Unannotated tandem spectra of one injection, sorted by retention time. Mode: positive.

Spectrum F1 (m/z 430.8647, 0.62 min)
{[91.054,3]  [105.069,6]  [107.088,2]  [119.085,13]  [120.090,2]  [129.050,3]  [129.066,1]  [133.064,100]  [134.067,1]  [135.077,4]  [147.067,6]  [151.073,1]  [161.129,2]  [212.115,2]  [215.149,2]  [279.124,28]  [280.128,5]  [297.133,93]  [297.215,3]  [348.206,3]  [367.302,7]  [377.287,2]  [377.305,2]  [395.182,2]  [395.288,13]  [395.313,2]  [396.173,5]  [413.191,9]  [413.291,2]  [413.304,10]  [413.323,2]  [414.188,2]  [414.201,13]  [414.256,2]  [415.212,12]}

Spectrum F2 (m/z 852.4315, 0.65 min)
{[437.193,100]  [438.197,98]}

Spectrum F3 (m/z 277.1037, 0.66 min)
{[55.058,14]  [69.032,4]  [91.049,3]  [93.072,3]  [98.976,14]  [101.056,2]  [101.061,10]  [105.070,5]  [107.085,4]  [109.028,7]  [119.087,7]  [121.105,2]  [127.039,4]  [133.065,32]  [135.083,6]  [143.104,5]  [143.110,3]  [149.023,4]  [149.134,2]  [157.018,16]  [158.005,2]  [159.002,2]  [176.087,2]  [177.124,7]  [179.109,3]  [189.128,5]  [189.162,3]  [199.034,3]  [203.068,6]  [205.123,6]  [217.032,3]  [217.040,6]  [217.059,6]  [217.087,3]  [259.224,2]  [277.108,100]}

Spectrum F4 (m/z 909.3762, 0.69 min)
{[415.215,2]  [432.245,2]  [437.192,68]  [453.171,10]  [455.167,2]  [493.219,2]  [495.157,100]  [495.312,2]  [873.354,6]}

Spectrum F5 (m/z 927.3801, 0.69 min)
{[379.108,1]  [437.192,1]  [453.159,13]  [455.171,1]  [513.179,100]  [867.358,33]  [927.380,55]}

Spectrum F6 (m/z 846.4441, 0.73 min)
{[119.085,12]  [135.080,5]  [281.138,12]  [295.118,4]  [397.201,4]  [413.891,1]  [415.209,100]  [432.236,36]  [846.438,13]}

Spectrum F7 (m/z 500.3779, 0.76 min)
{[85.083,2]  [86.095,3]  [88.115,5]  [89.058,4]  [119.083,3]  [133.085,5]  [135.080,2]  [149.094,3]  [157.158,2]  [163.144,2]  [177.106,5]  [201.188,2]  [205.157,4]  [223.168,10]  [239.145,2]  [245.208,2]  [249.181,3]  [261.199,2]  [279.234,3]  [291.234,3]  [297.242,2]  [315.246,5]  [371.227,13]  [387.311,2]  [401.331,5]  [405.330,3]  [411.330,4]  [423.329,2]  [429.340,9]  [447.344,17]  [465.357,20]  [483.233,2]  [483.253,2]  [483.355,35]  [483.403,2]  [500.380,100]}

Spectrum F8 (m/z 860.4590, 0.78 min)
{[119.085,7]  [133.101,4]  [135.081,2]  [149.094,1]  [281.136,3]  [295.114,1]  [295.154,2]  [415.210,17]  [429.226,100]  [432.236,7]  [446.253,64]  [474.285,2]  [860.454,28]}

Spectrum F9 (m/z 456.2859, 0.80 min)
{[59.063,4]  [88.076,1]  [88.114,52]  [89.061,2]  [119.086,1]  [133.086,1]  [135.090,1]  [156.136,1]  [175.147,1]  [177.112,1]  [201.182,1]  [235.205,1]  [243.209,1]  [245.215,2]  [261.228,1]  [287.246,1]  [305.247,1]  [319.240,1]  [321.240,1]  [327.203,3]  [357.323,2]  [375.324,3]  [385.299,2]  [385.314,5]  [393.331,1]  [397.194,4]  [403.313,4]  [403.327,7]  [421.335,17]  [439.248,1]  [439.295,1]  [439.335,21]  [454.720,3]  [456.285,100]}

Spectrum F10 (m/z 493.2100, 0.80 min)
{[88.114,1]  [97.074,4]  [117.011,2]  [165.028,2]  [175.016,6]  [184.075,2]  [227.041,1]  [231.077,2]  [275.070,4]  [308.129,2]  [321.027,7]  [331.132,32]  [363.167,4]  [364.174,7]  [377.089,23]  [379.295,2]  [387.194,15]  [395.104,35]  [420.246,6]  [432.877,2]  [432.895,2]  [433.159,24]  [437.141,7]  [439.313,1]  [448.222,2]  [449.728,1]  [451.161,95]  [452.222,2]  [457.367,2]  [475.338,1]  [475.358,2]  [493.212,100]}

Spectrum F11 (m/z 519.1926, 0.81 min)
{[119.086,4]  [120.089,1]  [135.081,1]  [303.125,2]  [325.103,1]  [415.215,2]  [416.218,11]  [435.808,1]  [437.192,100]  [459.175,24]  [478.147,1]  [502.285,7]  [519.199,23]}

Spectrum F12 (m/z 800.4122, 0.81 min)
{[119.086,10]  [135.081,3]  [281.137,6]  [295.118,1]  [313.120,12]  [369.182,59]  [386.209,33]  [397.202,2]  [415.211,100]  [432.237,31]  [783.398,1]  [800.414,29]}

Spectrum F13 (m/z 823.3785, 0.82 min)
{[407.181,4]  [408.185,6]  [409.173,32]  [415.213,1]  [416.213,1]  [437.194,100]  [438.197,7]  [439.196,5]  [453.166,7]  [454.171,4]  [455.168,7]  [823.376,62]}

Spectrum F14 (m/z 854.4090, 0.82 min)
{[437.193,48]  [438.197,100]  [439.200,98]  [440.203,51]  [854.407,77]}

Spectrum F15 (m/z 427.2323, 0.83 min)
{[59.063,24]  [88.114,1]  [89.057,1]  [119.089,4]  [133.083,1]  [135.086,1]  [159.083,1]  [177.112,3]  [196.120,1]  [266.162,1]  [283.181,1]  [283.197,1]  [284.175,1]  [363.315,3]  [373.313,2]  [391.324,3]  [391.350,1]  [409.278,4]  [409.335,3]  [410.320,10]  [427.238,100]}

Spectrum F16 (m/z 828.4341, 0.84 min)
{[119.086,13]  [135.080,1]  [207.100,1]  [247.132,2]  [261.111,1]  [263.128,21]  [281.141,1]  [397.202,87]  [414.228,100]  [415.212,21]  [432.238,9]  [437.190,3]  [438.192,1]  [460.269,4]  [828.432,29]}

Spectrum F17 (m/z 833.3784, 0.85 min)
{[417.219,1]  [419.184,100]  [421.228,2]  [435.161,3]  [437.193,20]  [833.387,40]}

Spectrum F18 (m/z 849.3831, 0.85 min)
{[119.085,2]  [120.090,1]  [281.139,1]  [282.143,1]  [415.213,9]  [416.217,17]  [417.218,16]  [418.220,8]  [432.236,3]  [433.239,5]  [434.245,5]  [435.165,100]  [435.244,3]  [437.194,51]  [453.168,8]  [849.379,46]}

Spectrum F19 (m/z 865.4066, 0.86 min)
{[415.212,2]  [416.211,2]  [433.182,4]  [433.247,2]  [434.178,3]  [437.194,38]  [450.197,2]  [450.216,1]  [451.153,18]  [451.210,100]  [451.303,1]  [453.168,29]  [481.186,1]  [481.228,1]  [495.230,1]  [865.412,42]}

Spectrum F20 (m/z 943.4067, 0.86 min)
{[409.169,2]  [437.194,32]  [438.193,3]  [439.194,1]  [473.146,68]  [529.209,100]  [529.344,2]  [545.185,1]  [883.346,1]  [943.412,76]}

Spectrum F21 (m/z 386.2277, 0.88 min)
{[83.052,5]  [88.115,3]  [119.086,2]  [133.065,16]  [134.069,5]  [145.101,9]  [151.076,3]  [157.101,3]  [158.073,1]  [159.117,1]  [168.097,1]  [171.117,2]  [173.097,15]  [173.133,5]  [175.015,3]  [183.117,4]  [201.128,7]  [219.102,6]  [219.139,3]  [227.046,2]  [251.128,3]  [252.132,4]  [257.059,8]  [313.120,78]  [333.274,1]  [351.199,3]  [369.184,100]}

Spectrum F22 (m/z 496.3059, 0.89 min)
{[83.087,2]  [100.114,19]  [119.085,3]  [177.113,1]  [197.191,1]  [247.129,1]  [263.128,2]  [283.177,1]  [397.201,5]  [436.161,1]  [437.193,3]  [438.198,2]  [479.357,1]  [479.383,2]  [494.732,1]  [496.306,100]}

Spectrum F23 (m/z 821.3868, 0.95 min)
{[407.135,1]  [407.182,100]  [423.158,3]  [437.193,85]  [453.168,9]  [479.237,7]  [821.383,56]}

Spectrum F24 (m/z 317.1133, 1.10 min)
{[57.069,2]  [57.077,2]  [67.055,2]  [72.090,1]  [81.070,4]  [83.090,3]  [84.092,1]  [95.088,3]  [96.090,1]  [97.102,1]  [98.973,1]  [109.107,2]  [125.130,1]  [136.125,3]  [138.102,1]  [139.116,2]  [147.112,2]  [150.134,2]  [155.141,1]  [156.151,1]  [165.131,2]  [196.913,4]  [196.957,1]  [212.168,4]  [246.224,11]  [254.252,4]  [256.967,13]  [257.246,2]  [264.236,15]  [264.265,2]  [281.246,3]  [282.250,86]  [299.261,3]  [300.227,3]  [300.261,46]  [317.114,100]}

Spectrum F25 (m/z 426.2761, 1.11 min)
{[55.059,1]  [59.060,1]  [85.031,1]  [88.113,65]  [91.054,3]  [100.104,1]  [100.114,4]  [102.130,2]  [119.084,2]  [123.124,1]  [131.090,2]  [133.065,8]  [134.067,8]  [134.097,2]  [141.087,2]  [145.097,2]  [157.104,2]  [159.116,7]  [159.128,1]  [160.125,5]  [188.113,4]  [265.147,4]  [275.117,6]  [285.234,2]  [285.247,4]  [292.160,8]  [325.277,4]  [366.226,2]  [373.290,2]  [373.317,2]  [391.326,2]  [408.228,2]  [408.244,6]  [409.283,7]  [409.328,3]  [426.277,100]}

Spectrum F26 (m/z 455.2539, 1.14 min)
{[59.063,50]  [119.087,3]  [133.065,1]  [219.172,1]  [228.238,1]  [263.128,1]  [305.172,1]  [319.272,1]  [321.172,1]  [373.354,1]  [377.351,2]  [391.369,1]  [395.345,1]  [395.362,1]  [397.208,1]  [401.346,2]  [414.277,2]  [419.327,1]  [419.347,2]  [419.369,2]  [437.347,1]  [437.381,3]  [455.255,100]}

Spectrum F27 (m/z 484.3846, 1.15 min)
{[88.077,8]  [88.114,65]  [89.061,6]  [100.113,2]  [119.085,2]  [133.084,4]  [133.098,3]  [161.129,2]  [177.112,6]  [184.071,3]  [201.155,2]  [221.150,2]  [229.216,4]  [263.231,2]  [265.218,2]  [273.233,3]  [273.254,3]  [279.232,2]  [315.275,2]  [319.217,2]  [319.263,2]  [321.269,2]  [327.201,9]  [333.279,3]  [337.228,4]  [385.340,2]  [389.330,3]  [397.203,5]  [403.356,15]  [407.356,2]  [413.338,17]  [421.363,14]  [431.353,36]  [449.363,34]  [467.366,78]  [484.382,100]}

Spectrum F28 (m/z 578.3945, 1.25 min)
{[104.107,2]  [184.073,13]  [451.163,1]  [502.329,6]  [520.338,100]  [561.269,1]  [578.392,14]}

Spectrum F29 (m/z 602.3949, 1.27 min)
{[104.107,3]  [184.073,9]  [526.327,6]  [542.321,2]  [544.341,100]  [602.392,14]}

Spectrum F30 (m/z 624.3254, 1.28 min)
{[104.108,4]  [146.979,2]  [262.088,2]  [337.272,3]  [461.203,24]  [483.247,39]  [503.181,6]  [503.200,5]  [507.256,2]  [521.234,1]  [522.335,1]  [542.319,82]  [562.238,1]  [562.290,1]  [564.231,6]  [564.300,15]  [566.318,4]  [571.416,2]  [589.452,6]  [607.447,3]  [624.322,100]}

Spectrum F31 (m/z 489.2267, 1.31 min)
{[59.063,26]  [105.069,1]  [119.085,7]  [120.089,2]  [133.064,4]  [134.067,3]  [135.082,3]  [136.082,1]  [141.091,1]  [147.063,1]  [148.069,1]  [178.137,1]  [231.102,1]  [234.143,1]  [249.107,1]  [249.116,2]  [250.117,4]  [282.143,1]  [296.113,1]  [309.168,1]  [310.181,1]  [400.373,2]  [415.221,1]  [416.218,8]  [418.375,2]  [426.232,1]  [431.169,1]  [431.188,1]  [436.399,2]  [471.337,1]  [472.244,1]  [472.279,17]  [472.335,2]  [472.369,1]  [489.229,100]}

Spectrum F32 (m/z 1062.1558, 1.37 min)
{[104.107,3]  [337.285,1]  [483.252,29]  [484.256,7]  [496.344,2]  [507.240,2]  [518.298,1]  [518.337,4]  [520.335,4]  [521.336,4]  [534.345,1]  [542.320,100]  [543.325,25]  [566.296,1]  [616.179,2]  [623.439,8]  [1037.637,2]  [1037.667,4]  [1044.153,2]  [1062.155,35]}

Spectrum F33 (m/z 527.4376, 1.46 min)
{[59.063,22]  [104.107,2]  [113.096,1]  [163.110,1]  [184.072,3]  [203.143,1]  [219.175,5]  [240.104,1]  [319.195,1]  [327.206,1]  [328.200,1]  [337.266,1]  [386.283,1]  [439.205,1]  [454.235,1]  [455.186,1]  [467.152,1]  [467.188,1]  [467.270,1]  [467.288,1]  [468.276,3]  [478.266,1]  [491.312,1]  [492.312,1]  [492.379,2]  [497.771,1]  [502.331,3]  [509.310,1]  [509.397,1]  [510.319,3]  [510.392,1]  [510.410,1]  [518.327,1]  [519.315,1]  [525.751,2]  [527.440,100]}

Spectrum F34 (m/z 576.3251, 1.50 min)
{[88.112,9]  [104.108,3]  [133.086,5]  [146.980,3]  [177.113,2]  [179.182,2]  [184.075,10]  [225.186,4]  [228.999,7]  [279.226,2]  [283.162,2]  [285.276,2]  [313.274,2]  [379.103,3]  [435.163,23]  [455.178,6]  [459.248,54]  [462.355,2]  [477.214,18]  [479.389,31]  [491.375,4]  [496.338,2]  [496.423,61]  [513.290,4]  [513.345,2]  [515.349,2]  [516.229,3]  [516.257,2]  [518.320,100]  [520.341,8]  [541.415,6]  [541.448,3]  [558.460,10]  [559.281,5]  [559.385,7]  [559.451,9]}

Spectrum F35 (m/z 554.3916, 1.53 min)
{[104.108,3]  [184.073,13]  [478.328,8]  [496.340,100]  [554.393,14]}

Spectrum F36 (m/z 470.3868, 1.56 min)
{[88.111,6]  [89.062,16]  [91.062,4]  [133.086,21]  [134.086,10]  [135.091,3]  [148.119,5]  [177.117,9]  [179.120,4]  [264.199,3]  [280.235,4]  [283.176,26]  [284.178,53]  [285.179,67]  [291.228,4]  [291.245,5]  [292.244,9]  [350.352,7]  [362.224,22]  [368.364,18]  [370.730,25]  [388.365,4]  [389.340,9]  [398.351,11]  [406.373,7]  [410.360,4]  [412.231,3]  [416.359,57]  [416.394,6]  [417.344,11]  [434.372,100]  [435.332,8]  [435.364,7]  [452.385,18]  [453.362,48]  [453.393,4]}

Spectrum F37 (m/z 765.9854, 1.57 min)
{[104.107,2]  [459.247,26]  [518.321,100]  [519.325,4]  [765.990,25]}

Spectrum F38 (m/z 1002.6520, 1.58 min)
{[104.107,1]  [478.328,1]  [496.338,8]  [497.351,1]  [507.340,1]  [510.354,1]  [518.326,5]  [534.295,3]  [568.331,1]  [599.442,1]  [754.990,1]  [910.546,1]  [991.666,26]  [992.678,1]  [999.445,1]  [999.621,1]  [1002.654,100]}

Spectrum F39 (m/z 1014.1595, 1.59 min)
{[104.109,2]  [459.248,24]  [460.251,5]  [518.322,100]  [519.325,27]  [599.432,2]  [1014.160,79]}

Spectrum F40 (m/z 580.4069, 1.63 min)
{[104.107,2]  [184.073,19]  [504.344,5]  [522.355,100]  [531.274,1]  [563.332,1]}

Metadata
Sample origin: Homo sapiens
Study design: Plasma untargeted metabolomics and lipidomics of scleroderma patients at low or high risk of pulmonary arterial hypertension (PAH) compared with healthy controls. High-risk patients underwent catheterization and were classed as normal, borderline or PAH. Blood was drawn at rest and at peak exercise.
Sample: method: reversed-phase LC-MS, positive mode, QTOF; material: plasma; clinical group: healthy control; treatment: rest
Dataset: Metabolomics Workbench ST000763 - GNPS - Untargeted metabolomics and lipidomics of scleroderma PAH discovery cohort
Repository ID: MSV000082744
